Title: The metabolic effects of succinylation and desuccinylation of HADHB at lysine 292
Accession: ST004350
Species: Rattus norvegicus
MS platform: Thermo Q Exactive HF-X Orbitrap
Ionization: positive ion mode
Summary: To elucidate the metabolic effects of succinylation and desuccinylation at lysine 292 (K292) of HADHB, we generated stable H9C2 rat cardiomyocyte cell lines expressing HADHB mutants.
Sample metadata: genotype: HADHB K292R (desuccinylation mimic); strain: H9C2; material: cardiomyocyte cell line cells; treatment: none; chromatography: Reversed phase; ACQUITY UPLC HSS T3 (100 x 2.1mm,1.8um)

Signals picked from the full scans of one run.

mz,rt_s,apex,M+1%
168.1233,86,1.7e6,-
237.9783,86,9.7e5,-
154.9782,86,7.2e5,-
96.9224,86,6.3e5,-
183.0634,86,5.9e5,-
141.1274,86,5.9e5,-
309.2045,86,5.9e5,-
177.1274,86,4.6e5,-
140.0021,86,3.1e6,-
656.2834,86,7.9e5,-
215.1264,86,6.9e5,-
206.0557,86,5.8e5,-
271.2262,86,5.8e5,-
164.0542,86,5.3e5,-
159.1015,86,5.1e5,-
286.7912,87,3.4e6,27
530.2436,87,8.0e5,-
147.0917,87,4.4e5,-
151.0969,88,3.5e6,-
270.9334,88,7.2e5,-
163.0608,88,4.9e5,-
389.1313,89,1.2e6,-
340.0635,89,7.2e5,-
131.5338,89,6.6e5,-
256.0138,89,5.8e5,-
116.0021,89,5.1e5,-
240.9256,89,4.9e5,-
608.0884,89,4.8e5,-
205.0643,89,2.1e6,-
181.1223,89,9.0e5,-
133.0859,89,8.1e5,-
97.0402,89,8.0e5,-
529.9815,89,7.0e5,-
197.0792,89,6.3e5,-
75.0575,89,6.1e5,-
233.0569,89,6.1e5,-
133.0966,89,3.9e5,-
274.0915,90,5.0e5,-
208.0053,91,2.8e6,-
126.0219,91,2.1e6,-
161.0188,91,1.1e6,-
139.4969,91,8.7e5,-
94.5464,91,5.0e5,-
205.0282,91,3.9e5,-
121.1014,92,9.5e5,-
150.0549,92,8.9e5,-
175.0963,92,8.5e5,-
251.0471,92,8.0e5,-
371.3157,92,5.0e5,-
113.9638,92,4.4e6,-
684.1982,92,8.1e5,-
255.2322,92,6.1e5,-
538.1629,92,5.5e5,-
188.1280,92,5.1e5,-
156.0655,92,4.8e5,-
137.0651,92,4.4e5,-
116.0531,93,3.9e6,-
213.9827,93,1.1e6,-
239.0902,93,9.9e5,-
99.0140,93,7.9e5,-
294.9776,93,7.8e5,-
97.5148,93,6.5e5,-
124.0758,93,6.4e5,-
138.4952,93,6.2e5,-
172.1697,93,5.8e5,-
89.0087,93,5.5e5,-
227.0602,93,5.3e5,-
227.2008,93,5.0e5,-
140.0176,93,5.0e5,-
90.0089,93,4.2e5,-
85.0892,94,4.0e6,-
378.1332,94,2.2e6,-
217.1800,94,1.1e6,-
142.1226,94,1.0e6,-
167.0557,94,9.2e5,-
612.1816,94,7.7e5,-
224.0923,94,6.4e5,-
596.9281,94,6.0e5,-
163.1258,94,5.8e5,-
167.0833,94,5.7e5,-
104.0306,94,5.5e5,-
177.9575,94,5.0e5,-
183.0807,95,6.8e6,-
112.1126,95,2.3e6,-
190.0711,95,7.3e5,-
133.0649,95,6.8e5,-
462.1469,95,6.8e5,-
145.0970,95,5.8e5,-
103.0508,95,5.7e5,-
202.9697,95,5.6e5,-
128.0422,95,4.5e5,-
84.0642,95,4.2e6,-
610.1866,95,1.6e6,-
129.0662,95,1.1e6,-
85.0846,95,1.1e6,-
83.0499,95,1.0e6,-
95.0608,95,7.9e5,-
229.0268,95,7.3e5,-
85.0512,95,7.2e5,-
594.1588,95,5.5e5,-
110.0260,95,5.4e5,-
629.9410,96,6.9e5,-
128.1071,96,6.6e5,-
146.9803,96,5.0e5,-
167.1431,96,4.8e5,-
93.6023,97,4.3e6,-
198.0038,97,3.2e6,-
199.9989,97,7.6e5,-
163.0182,97,6.9e5,-
241.2170,97,6.1e5,-
148.0967,97,5.9e5,-
113.0713,97,5.7e5,-
149.0450,97,5.5e5,-
195.0055,98,2.7e6,-
121.0284,98,1.4e6,-
115.9645,98,1.3e6,-
328.0114,98,9.2e5,-
447.3461,98,7.4e5,-
549.9734,98,6.0e5,-
206.1469,98,6.0e5,-
207.1742,98,5.9e5,-
164.0737,98,3.4e6,-
82.5377,98,1.9e6,-
102.6173,98,1.6e6,-
153.0912,98,1.2e6,-
537.1658,98,7.6e5,-
75.0576,98,7.3e5,-
317.1157,98,7.3e5,-
167.9984,98,6.4e5,-
419.3160,99,1.2e6,-
91.5053,99,1.0e6,-
141.9835,99,6.1e5,-
199.1690,100,3.8e6,-
429.0886,100,1.4e6,-
104.0426,100,6.1e5,-
115.0706,100,5.3e5,-
130.0864,101,2.1e6,-
123.1169,101,1.4e6,-
111.9847,101,8.9e5,-
224.0401,101,7.9e5,-
152.9949,101,7.3e5,-
136.9403,101,6.8e5,-
258.1626,101,6.6e5,-
172.1334,101,5.8e5,-
90.5265,101,7.4e6,-
187.1441,101,2.9e6,-
181.9929,101,2.2e6,-
144.0239,101,1.7e6,-
108.0450,101,1.4e6,-
171.1010,101,1.1e6,-
172.9766,101,1.0e6,-
112.8960,101,9.3e5,-
169.0858,101,9.0e5,-
181.9782,101,8.9e5,-
94.1040,101,8.6e5,-
138.0915,102,5.4e6,-
99.5317,102,1.8e6,-
127.0871,102,1.1e6,-
102.0596,102,9.6e5,-
172.0968,102,7.1e5,-
120.0729,103,3.2e6,-
256.7889,103,1.3e6,-
163.1240,103,1.0e6,-
187.0647,103,9.9e5,-
130.1593,103,9.3e5,-
204.0445,103,8.8e5,-
163.0751,103,8.6e5,-
119.0688,103,8.1e5,-
152.0706,103,6.9e5,-
214.9876,104,6.5e6,-
93.0704,104,3.7e6,-
121.0650,104,3.1e6,-
323.0700,104,2.4e6,-
165.0511,104,1.9e6,-
105.0703,104,1.8e6,-
158.0127,104,1.6e6,-
209.0920,104,1.4e6,-
250.1288,104,1.3e6,-
256.2639,104,1.2e6,-
187.0372,104,1.1e6,-
330.0090,104,9.9e5,-
116.1075,104,9.3e5,-
193.1228,104,8.4e5,-
156.9776,104,8.1e5,-
185.0489,104,5.7e6,-
210.0508,104,5.0e6,-
144.0805,104,4.6e6,-
99.5126,104,2.6e6,-
331.0023,104,2.6e6,-
102.0470,104,2.2e6,-
126.0553,104,2.1e6,-
79.0549,104,1.3e6,-
207.1129,104,1.3e6,-
264.0539,104,1.2e6,-
181.1223,104,1.1e6,-
143.0703,104,1.1e6,-
85.0512,104,8.4e5,-
183.1382,104,8.2e5,-
233.1506,104,7.2e5,-
109.0764,104,7.1e5,-
